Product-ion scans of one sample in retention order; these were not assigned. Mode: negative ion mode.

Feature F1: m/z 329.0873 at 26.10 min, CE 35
HIGH [above 20% of base peak]: 122.910 160.964 285.115
MID [5-20%]: 112.924 158.883 167.064 207.156 241.966 283.130
LOW [below 5%]: 101.004 124.936 142.979 165.036 208.961 311.004

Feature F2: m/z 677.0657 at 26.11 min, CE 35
HIGH [above 20% of base peak]: 597.241
LOW [below 5%]: 435.215

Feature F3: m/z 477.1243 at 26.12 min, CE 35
HIGH [above 20% of base peak]: 160.927 174.921 217.087 277.029 319.042 337.143 458.792
MID [5-20%]: 138.867 156.994 201.057 287.189 301.229 397.026 415.126 417.147 427.161 433.286 459.464

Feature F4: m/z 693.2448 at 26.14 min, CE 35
HIGH [above 20% of base peak]: 397.289
MID [5-20%]: 295.100 329.127 450.916 510.277 627.290 649.338 674.647 675.362
LOW [below 5%]: 303.180 413.345 473.246 493.522 589.435 607.351 663.770

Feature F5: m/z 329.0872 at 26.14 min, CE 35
HIGH [above 20% of base peak]: 123.060 160.919 285.141
MID [5-20%]: 101.022 113.009 122.064 158.989 167.018 283.081
LOW [below 5%]: 142.914 206.994 209.131 242.263

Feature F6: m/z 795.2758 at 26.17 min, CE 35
HIGH [above 20% of base peak]: 397.275

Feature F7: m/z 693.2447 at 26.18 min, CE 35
HIGH [above 20% of base peak]: 397.184
MID [5-20%]: 295.215 485.075 594.144 597.252 647.059
LOW [below 5%]: 206.263 253.917 287.229 351.303 441.235 443.212 526.126 601.171 617.146 649.225 663.289 675.052

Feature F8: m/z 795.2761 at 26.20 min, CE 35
HIGH [above 20% of base peak]: 397.286

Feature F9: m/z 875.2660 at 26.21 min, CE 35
HIGH [above 20% of base peak]: 397.227 477.124
MID [5-20%]: 831.017 839.708 853.060
LOW [below 5%]: 475.948 477.772 481.176 540.297 652.949 675.435 765.639 856.242

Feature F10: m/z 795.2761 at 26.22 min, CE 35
HIGH [above 20% of base peak]: 397.261 398.322
MID [5-20%]: 566.400 574.336 734.328
LOW [below 5%]: 451.324 507.619 552.779 589.319 640.419 698.499 752.311 778.038

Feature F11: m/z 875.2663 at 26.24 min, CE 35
HIGH [above 20% of base peak]: 477.208
MID [5-20%]: 397.360 856.615
LOW [below 5%]: 830.316 857.366

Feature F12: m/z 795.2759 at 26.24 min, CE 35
HIGH [above 20% of base peak]: 397.191 398.315
MID [5-20%]: 640.271 734.431 752.254
LOW [below 5%]: 352.025 502.022 504.403 552.343 696.504 706.488 778.416 786.533

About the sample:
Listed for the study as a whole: Petroselinum crispum, blank sample
Instrument: LTQ-FT (Thermo Fisher Scientific)
This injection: cultivar: Paramount; organism: Petroselinum crispum; tissue: root
Data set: LC-MS analysis of parsley
Repository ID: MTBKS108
